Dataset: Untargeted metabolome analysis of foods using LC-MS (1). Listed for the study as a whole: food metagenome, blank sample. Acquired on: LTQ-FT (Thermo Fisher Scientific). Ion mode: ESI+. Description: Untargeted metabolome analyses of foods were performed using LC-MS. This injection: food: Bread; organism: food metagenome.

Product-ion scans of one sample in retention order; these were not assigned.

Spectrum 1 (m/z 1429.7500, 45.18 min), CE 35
moz = [1332.1615,1357.6831,1405.9777,1372.1326,1415.2067,1401.0717,1410.6937,1007.4935,1367.7434,856.0369,833.3287,1086.2610,1245.9978,835.0317,1216.0698,550.9836,1068.3718];
I = [100,90,84,81,75,54,48,43,31,30,30,26,22,20,18,14,9];

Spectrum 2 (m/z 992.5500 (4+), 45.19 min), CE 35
moz = [1105.8354,1142.3267,1976.4991,1923.2599,1995.9104,1961.9265,1974.1075,653.4003,1981.0344,761.9314,893.4025,1241.3958,635.1492,1032.5696,1033.5142,843.2277,1106.9507,1339.3374,1759.3844,1865.5583,1093.8674,1937.2209,828.1943,797.7406,1335.8707,1938.9261,1290.6146,1204.4963];
I = [100,42,41,33,33,27,23,17,13,10,9,8,8,7,7,6,6,6,6,5,5,5,5,4,4,4,4,4];

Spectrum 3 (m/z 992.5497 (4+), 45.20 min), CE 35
moz = [1988.7313,1985.4569,1947.0433,1929.2443,1931.9784,1865.0389,1848.1487,1924.2625,1923.2159,1995.9904,1975.2668,1883.7689,1901.8881,1996.8132,1955.7010,1980.6093,1936.5951,1105.8589,1950.6364,1896.2299,1910.8375,1856.1115,1984.2732,961.6339];
I = [100,91,43,29,23,18,18,14,12,12,11,10,9,9,5,5,4,4,3,3,3,2,2,2];

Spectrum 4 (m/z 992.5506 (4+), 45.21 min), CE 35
moz = [1106.2117,1974.1581,1988.9242,1142.4143,761.9530,1143.2488,653.3459,1918.5031,1340.2113,1886.6697,1032.6671,1972.3528,1181.9185,1084.4053,1925.0077,1958.8059,1191.8956,1100.0618,1859.5709,1987.3103,1941.2708,635.2642,893.7887,1290.8689,638.5703,1684.8918,654.3513,636.4325];
I = [100,35,30,30,16,12,10,10,6,6,6,5,5,5,5,5,4,4,4,4,4,4,4,3,3,3,3,3];

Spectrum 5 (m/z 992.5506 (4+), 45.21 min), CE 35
moz = [1105.7589,1142.2356,1990.4460,761.8923,1966.2672,1999.8092,653.4847,1951.8967,1993.4418,1981.2673,938.1693,1339.3378,1099.8848,843.0190,1191.5597,1032.6460,1946.4818,1949.1661,1956.0680,1241.3568,636.4078,1143.6624,1684.9695,978.4902,635.4059,960.3262,843.7277,919.4673];
I = [100,48,17,15,14,12,12,11,10,9,8,7,6,5,5,5,5,5,5,4,4,4,4,4,4,3,3,3];

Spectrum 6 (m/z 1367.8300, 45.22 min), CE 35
moz = [969.7977,1345.5464,1192.6643,1350.3834,1246.4039,1244.7783,1261.2523,1318.8323,597.4354,1229.0217,705.9253,1284.7122,921.6332];
I = [100,47,46,40,32,31,26,21,19,16,16,15,13];

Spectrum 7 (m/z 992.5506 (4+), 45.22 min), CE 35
moz = [1106.1488,1997.0623,1142.4802,1143.2441,1964.2306,653.4022,843.1228,1912.7542,762.5293,635.3704,1997.9965,1339.8077,938.5735,1032.5215,1192.9956,1993.4744,1192.0325,654.3004,793.8680,636.4147,1933.2903,1100.0811,934.5859,933.4855,1920.9426,1094.1829,894.2744,1846.7963];
I = [100,60,35,22,17,11,10,8,8,7,7,7,7,7,5,5,5,4,4,4,4,4,4,3,3,3,3,3];

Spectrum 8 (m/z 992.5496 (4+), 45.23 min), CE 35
moz = [1106.2551,1142.4966,653.3314,762.0981,1105.5269,1969.3993,1143.3353,1988.9548,1943.0349,635.3238,1990.8427,1032.5784,843.2742,893.5566,654.4484,636.5377,1862.8591,1339.7921,1192.0981,1099.9827,938.7111,942.9329,1290.6942,1107.4291,1241.5695,1913.9972,795.3499,1984.3107];
I = [100,44,17,14,14,13,13,11,8,7,7,7,6,6,6,4,3,3,3,3,3,3,3,3,3,3,2,2];

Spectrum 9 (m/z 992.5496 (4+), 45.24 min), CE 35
moz = [1979.8593,1905.1619,1986.3123,1963.1544,1867.4904,1917.8746,1991.0188,1943.9889,1903.8250,1951.3649,1957.3510,1984.4008,1975.7137,1999.8124,1872.5951,1105.8143,1971.9998,1878.4006,1998.0397,1918.8146,970.2145,912.8398,1955.2841,1991.6342,1989.8065,974.6526,1953.5129,1996.1178];
I = [100,94,81,63,46,43,43,42,40,35,26,23,22,21,20,20,17,15,14,14,13,13,13,12,12,11,11,11];

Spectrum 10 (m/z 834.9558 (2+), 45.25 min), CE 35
moz = [939.5598,1248.8674,940.5214,1440.9020,1441.8837,730.3699,902.7241,1249.9355,817.9518,686.4661,721.4302,983.5715,882.6059,883.5628,687.5851,1139.6559,787.4185,421.3008,984.5679,1052.7368,625.4561,783.8190,1053.8271,1140.7643,788.4230,776.7693,966.4924,812.4080];
I = [100,100,72,57,49,48,42,38,37,36,35,29,28,28,26,25,24,19,19,19,18,16,16,16,15,13,12,12];

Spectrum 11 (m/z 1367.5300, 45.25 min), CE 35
moz = [1318.8853,435.7423,464.2648,1106.6984,978.7136,849.5245,1085.5361,1338.3171,1332.6624,1239.0179,1350.5020,608.6312,1153.3962,797.1288];
I = [100,86,72,40,40,30,28,24,23,21,20,14,12,9];

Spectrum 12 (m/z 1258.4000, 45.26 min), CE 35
moz = [1218.4731,1201.9360,1222.2673,1110.3164,839.4548,1182.6846,1239.6230,1171.2377,1181.8831,1243.8611,1227.4609,1083.7238,1099.5400,1050.4272,919.1738,880.0765,934.1769,1033.5194,1215.7887,1035.3046,1240.6678,1104.8038,950.3459,1200.1488,833.2989,1135.0675];
I = [100,99,59,48,48,39,36,33,33,28,24,20,18,17,16,15,13,13,12,11,8,8,7,7,5,5];

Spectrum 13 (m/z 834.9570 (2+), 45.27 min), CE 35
moz = [939.6387,1248.8160,1440.8163,730.3935,686.5413,1052.6495,721.0877,940.7501,1249.8303,882.5749,983.5093,1139.7786,689.7794,787.3759,1377.8439,421.1488,817.5760,1441.7963,617.3290,1196.7227,1131.6949,624.9349,1378.6239,712.3976,1053.7429,731.5556,769.4533,702.4317];
I = [100,93,66,46,43,33,30,29,28,28,27,26,21,20,18,16,16,14,13,13,11,10,10,9,8,8,8,7];

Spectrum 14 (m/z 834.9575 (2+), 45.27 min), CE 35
moz = [939.6977,1248.9510,1440.9580,1052.7871,882.6660,983.3719,730.3310,686.5657,625.0345,787.4193,1139.6991,720.9555,712.2101,421.0601,617.2794,689.5342,1377.9211,1131.6738,769.4941,1440.1995,730.9464,292.1464,1248.1533,982.1636,1359.5652,1441.8600,1138.9775,817.2158];
I = [100,75,55,53,46,44,35,35,29,28,28,25,24,22,17,16,16,15,14,13,13,11,10,8,7,7,7,7];

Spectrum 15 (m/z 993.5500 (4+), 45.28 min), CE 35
moz = [1106.2605,1991.6010,1142.4792,1996.2672,1997.0638,1143.2700,938.6166,1941.2931,653.3983,1965.9818,1961.2137,1032.6826,1994.9987,843.4342,635.3924,762.0519,1192.0835,1997.7877,636.2072,1981.7566,1339.6371,1100.1931,1936.0018,793.9290,1972.3492,654.3387,762.7218,1990.5140];
I = [100,81,60,30,27,17,17,16,15,14,12,11,10,10,9,8,7,6,6,6,6,5,5,5,5,5,4,4];

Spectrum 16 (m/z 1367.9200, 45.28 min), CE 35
moz = [1294.9690,733.6870,850.6321,1039.8142];
I = [100,81,47,44];

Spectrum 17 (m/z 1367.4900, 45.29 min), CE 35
moz = [1302.8550,1352.3781,1252.6934,1202.5820,1330.0000,949.5782,1223.6418,1304.6429,1161.5637,1081.5386,813.4735,1160.7950,414.6727,674.1381,1333.0889,679.3800];
I = [100,96,89,82,52,45,33,28,24,19,15,15,12,11,9,6];

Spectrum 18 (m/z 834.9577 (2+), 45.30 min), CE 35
moz = [939.6066,1248.8114,686.4762,730.4767,1052.7095,1440.9574,983.5210,882.6823,624.9509,787.3846,1139.5532,421.2686,1377.8217,769.6282,721.0919,689.4468,617.2808,1440.3167,1131.8009,1196.7977,817.8318,712.3124,292.1382,1249.7543,1441.9330,940.7448,530.4158,713.4292];
I = [100,91,51,48,48,41,41,38,23,22,21,21,18,18,17,15,13,12,12,12,11,10,9,8,8,7,7,4];

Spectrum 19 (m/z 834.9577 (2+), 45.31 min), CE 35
moz = [939.6258,1248.7598,1440.8107,686.5508,882.6091,1441.8370,1249.7334,730.4195,940.6308,983.5757,1052.6675,1139.6624,720.8923,1377.8745,787.2919,1053.7686,721.5104,883.6448,689.7056,687.5334,817.6835,421.1890,624.8669,617.2481,625.5556,1140.6411,731.3489,769.7072];
I = [100,60,54,48,40,36,35,33,33,31,31,29,24,18,18,15,14,14,14,13,13,13,12,12,11,11,9,9];

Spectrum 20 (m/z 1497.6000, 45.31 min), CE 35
moz = [1162.1632,984.9867,1060.6401,1462.1597,1359.8125,678.0469,1479.8358,743.5536,1316.8398,1249.7046];
I = [100,63,63,45,36,35,32,32,26,23];

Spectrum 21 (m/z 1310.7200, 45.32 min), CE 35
moz = [1198.5140,986.4573,918.6946,1287.0098,419.1648,578.5311,1293.6655,765.7024,1194.1086,1029.6638,422.1672,857.5750,1281.4363];
I = [100,89,83,68,54,54,52,31,23,22,21,19,17];

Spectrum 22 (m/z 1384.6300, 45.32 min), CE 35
moz = [1356.8262,412.1252,1120.3704,780.3707,1199.9319,1367.1511,1007.3048,1254.0100,946.8702];
I = [100,54,35,33,24,22,18,18,8];

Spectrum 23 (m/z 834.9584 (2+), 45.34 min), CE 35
moz = [939.6216,1248.7751,1440.7877,730.4710,882.6201,686.4803,1249.8868,940.6608,1052.6812,721.0339,1441.8145,787.3854,983.4913,1139.6201,689.4759,769.6443,1377.7651,984.5650,625.1443,421.2636,817.3802,731.4496,1053.7449,617.4055,292.1149,1378.7863,687.4678,1140.6354];
I = [100,59,50,41,40,38,33,32,30,29,29,21,21,19,15,15,14,13,13,12,12,11,10,10,7,7,7,7];

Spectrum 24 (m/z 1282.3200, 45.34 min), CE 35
moz = [700.3323,996.6644,766.4026,1241.4384,1120.0305,832.1402,760.5707,1234.5828,896.8314,712.4761,1252.4905,1103.7507,1149.3837,890.5192,613.1777,999.4827,1059.0671,900.0964,642.9565,1168.8242,598.1147,1174.4491,739.1005,647.1127,901.3197,509.5454,1232.4216,1049.4850];
I = [100,62,57,47,40,39,37,35,32,31,31,31,27,27,27,26,26,24,24,22,22,21,21,20,19,18,18,17];

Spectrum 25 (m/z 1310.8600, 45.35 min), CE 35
moz = [1111.3743,1293.4729,1085.2860,1286.3878,551.3879,718.3943,1265.6646,518.4373,1099.5359,1292.7131,665.4902,427.3013,538.2545,787.4675,1134.8900,913.4685,788.2661,1267.7168,437.2263,819.9843,1208.1104,546.2928,567.7618,1053.4473];
I = [100,73,64,50,48,47,40,37,34,32,31,30,29,27,23,21,20,18,14,14,12,11,8,8];

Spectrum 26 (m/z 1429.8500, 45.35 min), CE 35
moz = [1093.2399,1137.7123,1368.9683,1412.6428,1313.4579,1346.6476,1144.0641,1414.9398,1185.7020,919.8033,906.1902,933.1742,1401.7358];
I = [100,100,98,87,78,77,71,67,45,41,25,23,19];

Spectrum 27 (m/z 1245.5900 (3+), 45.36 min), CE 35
moz = [1992.6534,1929.5980,1583.6141,1966.5026,1997.6500,1970.2772,1940.3204,1959.7839,1968.7208,1209.2913,1888.0758,1743.8346,1935.1117,1202.2361,1930.7628,1946.9363,1753.3326,942.9182,1620.3333,1092.6465,1979.3331,1227.9016,1955.2767,1744.9960,1953.0765,1990.2238,1954.4449,1886.4359];
I = [100,26,25,22,18,14,13,13,11,10,10,8,7,6,6,6,5,5,5,5,5,5,5,4,4,4,4,4];

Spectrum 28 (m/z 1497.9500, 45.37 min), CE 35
moz = [1002.3817,1480.5540,1096.4921,1479.5895,1470.3439,807.5431,1120.7184,1166.5543];
I = [100,92,82,66,53,38,31,20];

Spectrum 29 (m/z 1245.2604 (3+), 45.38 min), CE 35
moz = [1996.7662,1998.9449,1937.6327,1986.2511,1837.7540,1956.1693,1985.5902,1947.2205,1583.1100,1958.6923,1945.4128,1872.2203,1991.7748,1896.5027,1219.9041,1224.2660,1968.1796,1984.6798,1948.3728,1994.4576,1975.7279,1954.0017,1113.9207,1226.9285,1583.8473,1972.4833,1961.8602,1492.3666];
I = [100,17,15,14,13,12,11,9,7,6,6,5,5,5,4,4,4,3,3,3,3,3,2,2,2,2,2,2];

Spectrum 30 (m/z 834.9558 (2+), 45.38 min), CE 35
moz = [939.5949,940.6389,1249.7980,1248.8290,730.3817,1441.8589,1440.7540,882.5909,686.4975,721.2496,984.5441,625.1264,1052.5718,1139.7886,983.4503,883.6507,1053.6166,689.9965,1377.8312,687.5574,1378.8204,787.4246,1140.7435,731.5300,1442.8729,421.1743,941.8658,788.5368];
I = [100,82,66,57,54,53,41,41,40,36,34,31,30,28,26,26,25,24,23,23,20,20,18,16,16,15,15,15];
